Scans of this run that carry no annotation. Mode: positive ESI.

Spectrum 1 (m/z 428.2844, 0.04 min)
215.776 [40], 287.764 [6], 372.224 [17], 428.285 [999]

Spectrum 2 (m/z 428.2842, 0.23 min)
62.940 [6], 62.991 [6], 67.935 [5], 225.205 [6],
233.172 [6], 372.223 [13], 407.380 [6], 428.284 [999]

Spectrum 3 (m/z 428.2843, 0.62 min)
311.049 [6], 372.221 [16], 390.327 [6], 428.284 [999]

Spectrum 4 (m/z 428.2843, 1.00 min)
218.318 [14], 281.262 [6], 372.222 [19], 428.284 [999]

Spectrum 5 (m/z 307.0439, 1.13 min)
104.993 [44], 175.002 [999], 307.044 [872]

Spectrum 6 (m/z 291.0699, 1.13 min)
159.028 [999], 291.070 [80]

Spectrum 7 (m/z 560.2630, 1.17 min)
214.900 [22], 560.261 [999]

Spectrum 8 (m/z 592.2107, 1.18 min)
218.091 [7], 218.115 [6], 592.211 [999]

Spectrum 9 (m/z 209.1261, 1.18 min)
95.086 [6], 127.123 [8], 135.117 [7], 163.112 [8],
181.100 [5], 191.107 [5], 194.109 [15], 209.127 [999]

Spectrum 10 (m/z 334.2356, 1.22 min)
216.726 [10], 334.235 [999]

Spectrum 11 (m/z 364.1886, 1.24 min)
51.075 [149], 80.018 [129], 185.041 [140], 194.116 [209],
201.934 [295], 210.111 [999], 217.276 [255], 224.126 [183],
248.126 [793], 290.173 [192], 320.220 [204], 346.198 [487]

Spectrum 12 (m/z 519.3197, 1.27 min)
79.984 [9], 210.109 [26], 224.090 [22], 224.126 [61],
224.148 [12], 226.084 [31], 242.754 [10], 250.106 [14],
290.212 [10], 316.223 [15], 318.240 [85], 332.225 [100],
334.232 [14], 346.652 [10], 519.320 [999]

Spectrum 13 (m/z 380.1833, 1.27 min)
119.978 [198], 154.123 [224], 217.083 [436], 217.108 [546],
241.172 [206], 334.234 [355], 335.240 [999], 362.245 [283]

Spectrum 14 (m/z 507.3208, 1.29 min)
58.947 [14], 74.081 [15], 94.088 [15], 127.107 [15],
134.124 [18], 194.115 [35], 196.094 [81], 210.110 [152],
212.068 [73], 238.106 [20], 283.021 [14], 292.226 [24],
309.213 [17], 318.241 [38], 319.244 [33], 320.255 [129],
327.769 [14], 334.240 [170], 336.253 [17], 429.680 [14],
442.993 [15], 507.323 [999]

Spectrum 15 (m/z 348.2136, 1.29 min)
60.895 [8], 104.006 [8], 215.105 [55], 220.131 [16],
222.110 [17], 330.207 [19], 348.217 [999]

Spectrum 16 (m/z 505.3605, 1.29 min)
148.004 [21], 210.110 [675], 217.078 [54], 240.233 [41],
290.211 [25], 318.241 [999], 332.221 [28], 334.234 [33]

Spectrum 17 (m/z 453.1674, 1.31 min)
81.070 [14], 89.060 [24], 95.086 [30], 100.112 [23],
154.122 [17], 156.102 [31], 216.211 [31], 216.236 [41],
249.183 [16], 453.166 [999]

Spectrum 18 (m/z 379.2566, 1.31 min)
316.224 [6], 318.240 [6], 334.235 [84], 361.245 [17],
379.257 [999]

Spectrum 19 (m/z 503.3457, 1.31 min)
89.060 [11], 129.155 [6], 148.004 [6], 210.110 [173],
215.254 [11], 302.211 [6], 316.225 [273], 318.244 [6],
429.947 [6], 454.270 [6], 485.333 [6], 503.345 [999]

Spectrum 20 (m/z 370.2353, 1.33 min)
66.045 [145], 74.063 [144], 90.942 [135], 215.887 [999],
266.317 [175], 334.235 [695]

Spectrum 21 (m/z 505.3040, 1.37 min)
194.115 [21], 210.087 [29], 210.110 [611], 290.208 [28],
317.226 [24], 318.240 [999], 334.234 [23]

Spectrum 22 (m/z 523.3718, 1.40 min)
57.070 [9], 58.994 [7], 177.059 [8], 180.100 [18],
194.115 [11], 210.110 [113], 215.172 [56], 226.106 [50],
226.145 [8], 268.021 [8], 318.243 [11], 320.256 [48],
335.238 [9], 336.208 [16], 336.251 [181], 411.811 [9],
431.015 [8], 523.372 [999]

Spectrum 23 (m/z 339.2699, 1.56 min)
81.071 [6], 83.086 [5], 95.086 [7], 216.934 [8],
216.958 [5], 279.232 [8], 339.270 [999]

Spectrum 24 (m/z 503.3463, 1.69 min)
85.102 [12], 89.060 [19], 208.131 [20], 210.110 [206],
224.090 [134], 234.146 [18], 252.121 [34], 302.165 [13],
316.225 [280], 318.241 [14], 375.263 [20], 503.340 [999]

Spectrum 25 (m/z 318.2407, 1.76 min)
216.976 [14], 318.240 [999]

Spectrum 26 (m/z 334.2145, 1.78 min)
334.235 [999]

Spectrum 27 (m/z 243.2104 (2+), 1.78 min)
57.070 [15], 67.055 [18], 81.070 [17], 95.086 [20],
105.070 [25], 107.086 [19], 109.102 [20], 117.070 [19],
119.086 [29], 121.101 [34], 131.086 [67], 133.101 [31],
135.117 [18], 142.159 [34], 143.163 [28], 145.101 [77],
147.117 [40], 149.133 [15], 159.117 [71], 161.132 [50],
173.133 [106], 175.148 [16], 187.149 [60], 187.225 [33],
201.163 [29], 215.179 [16], 217.219 [19], 243.211 [999]

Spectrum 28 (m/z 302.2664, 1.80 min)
217.166 [11], 284.257 [46], 302.267 [999]

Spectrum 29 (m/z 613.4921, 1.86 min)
95.086 [81], 170.931 [67], 302.206 [106], 318.240 [999],
544.316 [81]

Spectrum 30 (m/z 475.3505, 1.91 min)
196.094 [999], 210.110 [171], 217.260 [48], 224.125 [206],
302.245 [54], 475.350 [682]

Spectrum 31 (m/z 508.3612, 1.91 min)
69.070 [10], 210.110 [33], 211.094 [18], 215.231 [22],
215.257 [60], 277.041 [14], 299.895 [11], 306.971 [13],
320.256 [288], 321.262 [16], 490.345 [16], 508.362 [999]

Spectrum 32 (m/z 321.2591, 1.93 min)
137.858 [5], 240.022 [5], 280.265 [13], 283.107 [5],
321.259 [999]

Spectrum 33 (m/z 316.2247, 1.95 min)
217.882 [14], 316.225 [999]

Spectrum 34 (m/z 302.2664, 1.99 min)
302.267 [999]

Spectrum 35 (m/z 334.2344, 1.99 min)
56.003 [20], 57.363 [18], 79.733 [18], 99.164 [20],
147.770 [21], 216.731 [63], 217.541 [31], 217.561 [35],
334.236 [999]

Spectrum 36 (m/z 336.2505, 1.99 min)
60.945 [15], 152.069 [8], 180.099 [14], 194.115 [13],
208.131 [13], 214.895 [26], 214.922 [47], 319.265 [14],
336.251 [999]

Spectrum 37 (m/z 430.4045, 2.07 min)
60.982 [24], 63.892 [10], 69.070 [11], 95.086 [12],
185.155 [35], 213.165 [13], 238.113 [10], 264.234 [12],
302.215 [20], 311.296 [27], 412.360 [36], 430.407 [999]

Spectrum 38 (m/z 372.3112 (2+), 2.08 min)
60.082 [115], 85.029 [999], 144.102 [26], 211.206 [44],
219.114 [26], 269.267 [38], 313.238 [107], 336.251 [32],
372.311 [614]

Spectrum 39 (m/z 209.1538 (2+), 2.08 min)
67.055 [316], 69.070 [48], 79.055 [75], 81.070 [979],
83.049 [41], 83.086 [38], 85.065 [43], 93.071 [188],
95.086 [999], 97.066 [43], 107.086 [269], 109.065 [47],
109.102 [265], 111.081 [78], 121.102 [78], 131.086 [100],
135.081 [61], 135.117 [54], 147.117 [66], 149.023 [103],
149.096 [60], 149.133 [348], 153.091 [39], 163.149 [122],
173.133 [252], 191.143 [242], 209.152 [713], 219.111 [37]

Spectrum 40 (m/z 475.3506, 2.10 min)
196.095 [999], 210.110 [64], 216.195 [28], 224.126 [74],
475.351 [221]

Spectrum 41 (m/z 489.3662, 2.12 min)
210.110 [999], 238.142 [24], 489.368 [405]

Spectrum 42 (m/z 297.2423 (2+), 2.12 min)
57.071 [443], 67.055 [237], 69.071 [302], 71.086 [268],
81.071 [374], 82.074 [140], 83.086 [169], 93.071 [148],
95.086 [328], 96.089 [141], 107.086 [144], 109.102 [218],
121.102 [283], 122.105 [217], 123.117 [159], 127.112 [201],
128.116 [154], 135.117 [266], 136.120 [188], 141.128 [375],
142.131 [290], 153.127 [355], 154.131 [271], 234.230 [230],
244.214 [137], 252.241 [144], 262.225 [350], 280.236 [999]

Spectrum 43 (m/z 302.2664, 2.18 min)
217.170 [7], 302.267 [999]

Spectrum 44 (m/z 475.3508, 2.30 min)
196.095 [999], 210.110 [22], 475.350 [155]

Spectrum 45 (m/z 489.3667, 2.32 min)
210.110 [999], 489.368 [169]

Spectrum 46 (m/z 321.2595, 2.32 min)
60.894 [10], 60.897 [5], 215.098 [39], 280.263 [10],
302.209 [9], 318.246 [6], 321.259 [999]

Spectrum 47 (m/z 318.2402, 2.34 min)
217.893 [13], 318.240 [999]

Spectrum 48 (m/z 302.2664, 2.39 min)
302.267 [999], 302.299 [35]

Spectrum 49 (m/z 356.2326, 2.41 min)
320.256 [999], 356.231 [30]

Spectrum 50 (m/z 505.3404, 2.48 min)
133.102 [36], 205.820 [42], 208.253 [42], 210.110 [694],
215.169 [280], 224.126 [152], 225.129 [128], 226.084 [621],
226.129 [50], 240.233 [73], 318.240 [144], 422.804 [100],
425.828 [65], 481.817 [132], 482.817 [67], 505.334 [999]

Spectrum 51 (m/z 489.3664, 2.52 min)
210.110 [999], 215.102 [39], 489.366 [154]

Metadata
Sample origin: Mus musculus
Acquired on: Thermo Q Exactive HF-X Orbitrap
Study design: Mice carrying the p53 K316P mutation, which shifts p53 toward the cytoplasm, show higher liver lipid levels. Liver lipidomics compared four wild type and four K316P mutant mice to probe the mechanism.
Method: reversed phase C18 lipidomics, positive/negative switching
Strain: C57BL/6J
Extract: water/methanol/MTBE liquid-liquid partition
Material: liver
Genotype: wild type
Project: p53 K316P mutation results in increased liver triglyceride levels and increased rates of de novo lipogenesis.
